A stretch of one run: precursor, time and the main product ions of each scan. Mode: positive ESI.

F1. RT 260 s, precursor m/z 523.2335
281.1419	4
309.1545	5
365.2166	4
423.2265	4
435.2955	8
463.1000	12
465.1799	100
477.3424	4
505.3014	11
506.1528	4

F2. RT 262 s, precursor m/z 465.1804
331.1650	4
387.2185	62
409.1566	68
433.2043	100

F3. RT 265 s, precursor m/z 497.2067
197.0652	14
401.2376	44
419.2024	100
440.1489	6
441.1560	7
447.1572	22
465.1879	60
479.1670	27

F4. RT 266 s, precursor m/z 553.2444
267.1822	3
309.1518	4
423.2151	6
439.1829	3
465.1898	18
466.2336	13
493.2565	6
495.1637	100
535.2849	11

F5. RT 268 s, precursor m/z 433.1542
321.0471	24
347.1057	5
377.0937	100
415.2720	3

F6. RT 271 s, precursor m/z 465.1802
331.1322	3
387.1889	63
409.1332	30
433.1469	100

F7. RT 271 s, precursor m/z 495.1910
369.1903	10
439.1326	100
495.1948	31

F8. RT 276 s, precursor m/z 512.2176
434.1230	5
454.3038	5
466.2321	7
467.2398	13
477.3073	5
493.4037	5
494.4133	23
495.2921	100
503.2956	11
504.0165	5

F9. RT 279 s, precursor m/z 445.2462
313.1971	15
385.2990	31
399.3747	13
401.0751	13
409.4191	19
410.3752	13
427.3241	100
428.2876	59
429.1451	33
436.9086	33

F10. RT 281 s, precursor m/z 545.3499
357.0982	14
415.2812	31
457.2453	17
485.3056	31
487.3455	28
501.2163	16
509.3472	17
510.3564	29
527.3551	100
528.3162	77

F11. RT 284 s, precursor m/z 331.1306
83.0579	5
175.0323	37
227.0903	5
231.0556	22
252.9221	4
271.1693	3
275.0571	48
313.1997	15
314.1398	3
331.1341	100

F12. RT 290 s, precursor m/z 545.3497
413.3894	17
415.3032	28
457.2975	21
485.2717	34
487.3255	27
509.2251	27
510.3963	28
526.9160	32
527.6118	100
528.4389	78

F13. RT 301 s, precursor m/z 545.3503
269.1423	17
311.1758	13
355.2987	13
371.9975	15
415.2551	23
485.3328	22
487.4284	19
510.3423	25
527.3288	100
528.3467	45

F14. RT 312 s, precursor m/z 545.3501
399.3794	12
415.2452	19
457.3467	16
478.6599	14
487.4005	20
489.2215	56
510.4404	24
527.3578	100
528.3386	66
536.7645	36

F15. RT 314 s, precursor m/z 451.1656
331.1520	4
387.1938	62
391.2003	5
395.0517	100
433.1055	64

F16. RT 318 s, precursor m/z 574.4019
401.3628	8
497.3494	12
507.5342	21
514.3773	8
521.2346	8
539.2242	59
555.3864	15
556.4554	45
557.3340	100
565.3447	10

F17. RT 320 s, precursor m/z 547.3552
114.0825	79
183.8411	81
211.9453	90
231.9239	78
247.0298	91
282.2331	77
306.1440	78
307.7572	81
375.1595	100
489.9845	76

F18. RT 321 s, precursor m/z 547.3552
417.3652	19
485.2460	13
487.3853	28
489.3012	12
511.4373	13
528.7300	25
529.3895	100
530.3100	77
538.6517	22
541.1010	18

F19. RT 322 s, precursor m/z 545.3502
283.1547	19
300.0752	19
312.9967	19
419.2709	18
468.4153	15
485.3261	21
498.2510	18
527.4556	83
528.3441	45
536.2130	100

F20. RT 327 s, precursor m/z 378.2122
99.0780	45
101.0858	30
113.0549	33
115.1024	31
123.1011	25
157.1405	34
248.1975	31
322.2276	44
360.2771	88
361.1844	100

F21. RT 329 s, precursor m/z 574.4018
321.8434	8
388.1136	6
401.3250	7
444.3098	7
497.3985	8
539.4115	36
556.3089	56
557.4744	100
565.2202	79
566.0759	17

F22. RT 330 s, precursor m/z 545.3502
341.2807	29
369.2750	31
387.0863	34
403.3749	27
415.4424	40
451.4707	36
509.5435	35
510.3058	31
527.3928	100
528.3919	62

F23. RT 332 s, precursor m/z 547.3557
417.3445	14
459.4013	8
487.4034	15
489.3962	9
501.3795	7
511.4787	7
512.3982	12
528.7606	18
529.4786	100
530.4061	80

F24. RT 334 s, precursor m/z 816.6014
272.2492	9
757.9890	28
758.6114	100

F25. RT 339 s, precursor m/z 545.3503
272.2463	79
273.1999	100
274.3203	17
355.2483	6
428.7756	6
471.1611	8
487.3271	6
510.2480	11
527.3862	32
528.3297	16

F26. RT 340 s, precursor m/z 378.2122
97.0915	52
99.0683	58
111.0912	31
115.1335	52
141.0854	28
157.0703	38
322.2416	36
343.2070	26
360.2806	100
361.2827	96

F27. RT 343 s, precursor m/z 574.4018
401.2569	5
444.3856	6
497.3426	6
516.3379	7
538.5312	8
539.3859	37
555.4569	13
556.4497	82
557.3541	100
565.3028	6

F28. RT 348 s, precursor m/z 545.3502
415.3198	30
445.2481	55
470.0845	31
485.3021	48
510.3494	100
515.3526	48
526.6683	29
527.5317	84
528.3359	63
536.6637	77

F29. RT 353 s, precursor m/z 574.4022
277.2645	9
444.3267	7
497.3042	11
516.3583	6
521.3270	7
539.2162	46
555.4900	12
556.3986	100
557.3434	79
565.4664	8

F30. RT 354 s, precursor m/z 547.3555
417.3216	18
418.2719	7
475.1351	5
487.3673	9
511.3615	33
512.3579	29
529.4213	78
530.4056	100
538.1995	36
538.8997	9

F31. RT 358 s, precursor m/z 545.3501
267.2622	19
283.1320	16
357.2840	23
441.2613	33
468.3905	18
498.5290	29
510.5486	17
526.4922	19
527.3951	100
528.3244	49

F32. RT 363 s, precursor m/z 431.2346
263.0473	12
319.1100	63
375.1727	100

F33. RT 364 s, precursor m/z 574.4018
481.1235	77
481.9602	17
487.4362	27
497.1945	16
537.5246	11
538.3651	12
539.3724	62
555.4696	18
556.4196	44
557.4100	100

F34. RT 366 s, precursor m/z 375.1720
263.0474	68
319.1101	100
375.1730	43

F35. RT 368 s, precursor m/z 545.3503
139.1859	45
271.1195	59
283.1228	60
399.2535	69
457.4088	100
471.2347	47
487.5949	45
508.6191	33
527.3052	97
528.4958	47

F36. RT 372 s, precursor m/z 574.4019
472.9775	16
481.0968	86
481.8948	23
497.3701	9
515.2192	9
539.3355	44
555.6821	9
556.4565	31
557.3229	100
565.3185	16

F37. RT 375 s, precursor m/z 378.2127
97.0495	33
99.0748	48
101.0313	34
111.1316	30
113.1279	38
115.0984	42
157.0560	38
359.3444	28
360.2808	100
361.2875	69

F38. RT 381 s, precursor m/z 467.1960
197.0873	21
215.0961	22
229.0033	7
243.0456	25
261.0380	31
371.2569	46
389.2243	100
417.1681	20
435.1969	66
449.1944	76

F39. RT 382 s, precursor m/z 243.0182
83.0489	7
97.0991	3
99.0265	4
117.0461	3
147.0118	100
165.0442	44
210.9896	14
212.9688	18
225.1020	7

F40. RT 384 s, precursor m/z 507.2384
399.6833	24
414.8404	27
447.3134	32
449.2716	16
461.2919	16
471.3412	18
488.3513	27
489.3329	100
490.4268	19
498.9001	22

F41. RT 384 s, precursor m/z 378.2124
97.1198	29
99.0959	34
101.0379	30
113.1353	26
115.1577	32
141.1765	24
157.1737	34
248.1413	28
360.3254	100
361.2739	60

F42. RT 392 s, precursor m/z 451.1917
147.0235	12
165.0686	5
243.0402	100
244.0624	74
245.0385	77
391.2019	5
417.2440	4
418.2556	14
419.2054	43
433.3594	10

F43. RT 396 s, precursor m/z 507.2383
349.2758	10
383.2964	36
419.3084	11
433.4214	10
445.4119	13
447.2908	34
449.2338	17
489.2520	100
490.2568	14
498.7579	38

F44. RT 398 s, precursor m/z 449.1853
147.0012	8
243.0243	100
417.1906	25
431.3779	7

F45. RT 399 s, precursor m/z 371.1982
101.0385	5
158.9957	43
165.0205	9
211.0068	9
215.0445	100
268.3344	10
271.1115	4
311.1252	5
315.2092	7
353.2452	17

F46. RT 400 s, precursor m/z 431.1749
215.1445	6
241.2056	6
271.2197	15
279.1422	8
301.1764	4
319.0698	9
335.2140	46
375.1169	43
413.3755	9
431.1776	100

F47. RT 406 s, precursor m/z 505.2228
363.2738	7
407.3273	12
417.4305	6
445.3137	18
461.3778	5
468.4804	9
469.4256	9
486.4142	19
487.3775	100
488.3544	41

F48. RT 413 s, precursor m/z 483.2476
104.1071	38
146.9822	22
184.0738	100
185.0774	5
337.2747	12
464.3145	12
483.2496	96

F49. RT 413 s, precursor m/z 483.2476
104.1405	14
146.9606	4
184.0804	34
359.2423	4
464.3566	100
465.3589	43

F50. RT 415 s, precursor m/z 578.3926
518.3397	4
519.2331	6
520.3774	100
543.1725	7
559.4106	6
560.5057	16
561.4437	13
569.3207	5
570.0461	3

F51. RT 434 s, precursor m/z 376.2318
99.0387	35
113.0387	10
115.0458	8
123.0929	8
157.0821	53
316.2554	10
341.2402	41
357.2937	14
358.4208	50
359.2248	100

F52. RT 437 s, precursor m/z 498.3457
184.0699	100
185.0623	42
186.0750	19
478.5737	5
479.3906	83
480.3922	94

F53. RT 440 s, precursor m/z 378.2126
97.1097	18
99.0711	41
115.1154	32
123.1077	19
157.1424	27
318.2149	22
343.2177	20
359.3855	21
360.3209	100
361.2240	69

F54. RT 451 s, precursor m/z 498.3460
184.2278	39
185.1153	13
479.4282	100
480.1966	38

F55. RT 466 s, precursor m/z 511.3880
125.0001	2
163.0159	3
181.0264	2
184.0738	2
272.2971	1
452.3163	14
453.3195	2
511.3893	100

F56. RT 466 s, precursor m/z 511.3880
452.4322	100
493.4397	6

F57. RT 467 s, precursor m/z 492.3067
146.9820	21
345.3280	1
346.3338	13
368.3154	1
431.1875	1
448.2822	3
449.1989	1
492.3081	100

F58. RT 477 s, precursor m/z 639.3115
337.0243	4
338.0279	3
393.0870	5
394.0903	9
395.0924	7
526.1849	15
527.1873	30
582.2469	27
583.2502	100
639.3125	16

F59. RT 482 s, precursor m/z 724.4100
593.3497	39
594.3522	44
663.6300	45
665.4439	44
666.4092	40
689.3365	67
705.9911	100
706.6365	92
707.5893	71
716.1484	41

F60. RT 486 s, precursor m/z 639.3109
338.0286	3
393.0866	4
394.0897	9
395.0927	8
526.1839	13
527.1871	30
582.2460	21
583.2498	100
639.3124	17

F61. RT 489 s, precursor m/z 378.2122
97.0576	37
99.0855	50
111.0897	25
113.1288	27
157.1304	48
195.1637	34
248.2261	24
359.3478	28
360.2689	100
361.1913	69

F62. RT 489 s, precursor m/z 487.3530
155.0106	3
315.3403	6
346.3338	100
375.1725	8
443.3205	10
469.4046	14

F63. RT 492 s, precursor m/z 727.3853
369.1828	9
557.2095	4
613.2696	29
669.3320	100
727.3856	38

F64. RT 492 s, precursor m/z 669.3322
181.0263	21
245.0941	8
283.1099	13
313.1204	32
369.1830	100
383.1991	4
501.1447	4
557.2076	53
613.2701	81
669.3326	33

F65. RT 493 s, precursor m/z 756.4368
133.0861	11
177.1124	3
184.0730	3
369.1826	18
557.2105	7
613.2693	47
614.2729	5
669.3321	100
670.3397	14
756.4390	10

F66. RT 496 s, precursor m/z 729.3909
669.7015	12
670.4841	46
671.4465	100

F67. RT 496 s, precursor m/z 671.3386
181.0263	36
313.1204	30
369.1831	69
370.1866	100
371.1892	36
558.2104	61
559.2130	37
614.2730	92
615.2767	68
671.3364	31

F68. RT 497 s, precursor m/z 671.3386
369.2522	4
370.2352	6
558.3257	5
613.7606	22
614.5189	100
615.3490	51

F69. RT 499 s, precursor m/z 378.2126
97.0932	23
99.0673	27
113.0409	21
114.9968	21
123.1584	16
157.0589	37
319.2070	100
343.2967	18
360.2893	87
361.2815	86

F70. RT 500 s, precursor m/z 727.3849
134.0063	3
369.1841	9
613.2681	31
669.3320	100
727.3871	37

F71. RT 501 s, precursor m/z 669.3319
181.0262	4
283.1098	4
313.1203	11
369.1830	56
557.2075	31
613.2699	100
669.3321	89

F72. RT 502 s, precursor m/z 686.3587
429.1142	4
431.1681	4
468.2044	6
556.3311	3
626.4084	7
627.4774	12
651.4512	12
667.3513	4
668.6345	20
669.4755	100

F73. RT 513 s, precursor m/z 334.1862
101.0380	26
115.1244	14
149.1713	21
169.1758	38
171.1689	16
215.2566	23
298.2574	18
299.2166	29
316.2530	74
317.2504	100

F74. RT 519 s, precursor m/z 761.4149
631.4421	5
673.4701	4
701.3588	12
702.4875	24
703.4678	100
717.6088	3
743.5882	28
744.7323	17

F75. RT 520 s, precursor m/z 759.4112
164.9196	3
184.0738	15
195.1000	3
241.0630	4
245.0934	8
283.2635	15
284.2667	9
371.1991	5
401.2091	100
701.3591	48

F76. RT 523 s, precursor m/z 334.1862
97.1072	25
113.0590	21
115.0945	30
149.1527	18
157.0699	21
171.1626	31
215.1461	23
257.1793	17
316.2594	65
317.1751	100

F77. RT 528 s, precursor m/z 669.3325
181.0266	4
283.1103	5
313.1208	12
369.1835	58
557.2082	33
613.2707	100
614.2758	7
669.3329	87

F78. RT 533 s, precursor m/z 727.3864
467.3470	28
553.3071	31
597.4048	94
629.5153	30
639.3383	38
653.5183	32
667.3185	66
669.5047	100
692.5388	30
709.5801	86

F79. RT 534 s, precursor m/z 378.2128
97.0858	38
99.1013	42
113.0639	31
123.0786	21
141.1557	22
157.0491	31
248.2417	25
343.1652	16
360.1750	100
361.1812	87

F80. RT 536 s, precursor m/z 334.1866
97.1067	31
99.1346	22
115.1373	27
149.1223	19
168.9465	31
171.2163	22
215.2374	22
299.2752	27
316.2237	60
317.2305	100

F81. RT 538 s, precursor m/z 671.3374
313.1190	8
314.1241	10
369.1829	35
370.1864	51
371.1888	30
557.2066	6
558.2099	28
559.2122	30
614.2723	61
615.2760	100

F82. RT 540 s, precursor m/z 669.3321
181.0262	4
195.0421	4
283.1095	5
313.1202	12
369.1829	55
557.2074	34
613.2696	100
669.3315	85

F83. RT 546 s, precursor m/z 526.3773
184.1593	25
185.1091	8
507.4580	100
508.2778	25

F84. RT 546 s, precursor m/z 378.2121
97.0639	37
99.1323	39
113.0098	24
115.1181	40
141.1089	21
157.1938	39
248.1982	25
343.2320	19
360.3274	100
361.2613	87

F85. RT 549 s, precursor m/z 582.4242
283.2703	10
524.4614	100
526.3584	6
563.9839	3
564.7516	7
565.5022	59

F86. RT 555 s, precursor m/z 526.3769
184.0949	26
185.0740	9
186.0537	5
506.5115	4
507.4596	49
508.4333	100
509.3031	3

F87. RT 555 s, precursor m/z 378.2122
98.9780	49
113.0190	33
115.1349	39
123.0901	33
141.0877	25
157.1310	54
343.1709	22
359.4385	26
360.2924	100
361.1917	93

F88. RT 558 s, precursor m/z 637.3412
165.0314	14
241.0630	7
297.1257	11
353.1884	96
525.2196	25
581.2819	100
637.3428	97

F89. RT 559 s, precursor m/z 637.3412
353.2008	10
525.2166	4
581.2809	100

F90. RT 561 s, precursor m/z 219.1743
106.9370	10
135.1336	11
159.0244	66
161.1630	30
173.1778	20
177.1515	37
177.9676	14
191.0975	41
201.0905	100
203.1899	46

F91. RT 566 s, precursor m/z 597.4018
219.1599	100
467.2278	6
509.3358	4
523.4641	3
524.4159	5
537.2982	6
539.3423	3
578.6303	8
579.5613	36
580.4126	20

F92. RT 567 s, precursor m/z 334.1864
99.1250	19
115.1142	22
157.1296	22
167.1269	17
169.0732	22
171.0378	24
215.1297	29
299.1744	23
316.2382	75
317.2182	100

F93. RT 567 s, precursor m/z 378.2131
97.0649	70
99.0443	96
111.0439	38
115.0756	70
123.0800	66
127.9015	37
141.0918	54
242.7585	41
335.8333	100
360.1519	38

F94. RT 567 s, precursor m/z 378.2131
99.0834	47
101.1095	25
113.0678	26
115.1474	35
157.0278	38
248.1425	29
318.2526	25
359.4377	27
360.3088	100
361.2078	91

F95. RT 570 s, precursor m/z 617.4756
337.2907	34
339.2833	100
340.0284	3
557.4652	4
599.5135	9
600.4892	4

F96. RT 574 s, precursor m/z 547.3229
417.2731	11
459.2031	13
487.3042	33
489.4031	9
503.4038	8
511.4754	9
512.3322	10
528.5196	26
529.4363	100
530.3832	26

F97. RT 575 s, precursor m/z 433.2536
321.1153	5
345.0533	4
373.1240	10
375.2265	4
387.2867	7
397.4121	8
398.3475	5
414.4334	12
415.3688	100
416.2455	29

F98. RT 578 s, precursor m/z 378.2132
99.1033	40
101.1305	22
123.1189	27
141.1366	31
157.1134	37
318.2310	36
342.3362	23
359.4043	25
360.2570	86
361.1652	100

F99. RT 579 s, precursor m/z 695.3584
565.3743	60
607.3870	37
621.4182	25
635.3978	71
637.5731	49
659.4098	20
676.6105	26
677.4449	100
678.4354	33
686.5814	23

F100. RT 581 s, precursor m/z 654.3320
329.0982	5
372.1739	5
373.1894	25
374.1921	24
409.0649	6
541.1569	9
542.1613	32
597.2211	14
598.2246	100
637.3062	30

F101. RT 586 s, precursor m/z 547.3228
417.2784	19
459.4041	14
487.2911	35
489.3314	15
503.3531	10
511.4474	12
512.3662	9
528.4804	20
529.4621	100
530.3625	27

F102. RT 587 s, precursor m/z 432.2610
283.2561	15
313.3114	5
345.1845	6
373.2328	12
375.3159	8
387.3629	7
397.2343	12
398.2307	5
415.3514	100
416.2362	36

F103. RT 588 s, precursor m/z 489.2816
359.3326	12
401.2967	17
429.2258	18
431.2245	27
445.3631	26
453.3517	11
470.5089	20
471.3942	100
472.3748	26
480.8251	27

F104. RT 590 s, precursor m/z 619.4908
337.3278	4
339.3265	100

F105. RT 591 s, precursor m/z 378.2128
97.0925	34
99.0591	52
113.1341	37
115.0735	36
141.0818	28
157.0703	48
318.1467	27
359.4054	38
360.2878	94
361.1734	100

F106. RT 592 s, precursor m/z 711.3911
123.0418	3
369.1831	100
447.1703	30
597.2761	4
621.3121	5
653.3367	11

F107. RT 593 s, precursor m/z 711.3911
369.1909	12
651.4377	5
653.3220	100
693.5455	5

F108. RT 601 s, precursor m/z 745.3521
133.0859	13
184.0739	26
260.0117	7
280.2050	7
341.8332	6
585.1229	7
621.7050	6
631.2358	69
687.2985	100
729.9617	7

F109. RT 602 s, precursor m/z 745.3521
615.4783	4
687.3386	100
727.5849	27
728.6088	12

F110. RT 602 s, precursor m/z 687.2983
198.9927	28
239.0477	4
331.0872	33
387.1496	80
519.1112	19
575.1738	91
631.2367	100
687.2991	20

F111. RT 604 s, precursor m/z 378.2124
97.1120	33
99.0970	33
101.0895	24
113.0129	19
115.0455	34
141.0406	24
157.0285	49
343.1486	21
360.1392	100
361.2355	77

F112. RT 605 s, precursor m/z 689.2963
200.9895	16
333.0838	21
387.1494	14
388.1528	19
389.1469	55
576.1765	26
577.1721	74
632.2391	36
633.2352	100
689.2979	23

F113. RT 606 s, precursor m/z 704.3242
184.0421	5
569.1647	6
644.3683	3
686.7324	15
687.4201	100
695.3061	94
696.1430	21

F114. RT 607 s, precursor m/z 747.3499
183.9841	6
617.3835	13
686.4995	6
687.5553	22
688.4663	24
689.3826	100
728.8494	9
729.6503	38
730.7423	12
739.1335	6

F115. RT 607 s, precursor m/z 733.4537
133.0859	16
184.0733	13
191.1432	19
355.2168	46
576.1691	16
631.2420	16
632.2379	65
635.4578	73
673.4025	43
688.3010	100

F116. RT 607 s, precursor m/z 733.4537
603.5139	26
604.3749	15
635.5443	81
673.4690	46
675.5405	17
687.4581	15
688.4083	100
698.4958	31
715.5593	45
716.5442	98

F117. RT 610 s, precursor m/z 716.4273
191.0877	13
207.0868	69
285.2510	11
410.1495	100
508.3383	11
548.2130	57
604.3243	26
660.3104	60
698.6039	14
699.5238	45

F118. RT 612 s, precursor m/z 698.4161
191.1719	4
452.2037	17
508.3201	31
586.3703	6
641.8218	6
642.4526	100
680.7686	3
681.5615	5

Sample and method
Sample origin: Homo sapiens
MS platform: LTQ Velos ETD
Study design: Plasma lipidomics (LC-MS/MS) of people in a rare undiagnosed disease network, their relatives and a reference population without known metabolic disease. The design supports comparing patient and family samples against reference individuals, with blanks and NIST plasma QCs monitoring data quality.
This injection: material: blood plasma; clinical group: reference population, no known metabolic disease; method: LC-MS/MS lipidomics positive mode
Project: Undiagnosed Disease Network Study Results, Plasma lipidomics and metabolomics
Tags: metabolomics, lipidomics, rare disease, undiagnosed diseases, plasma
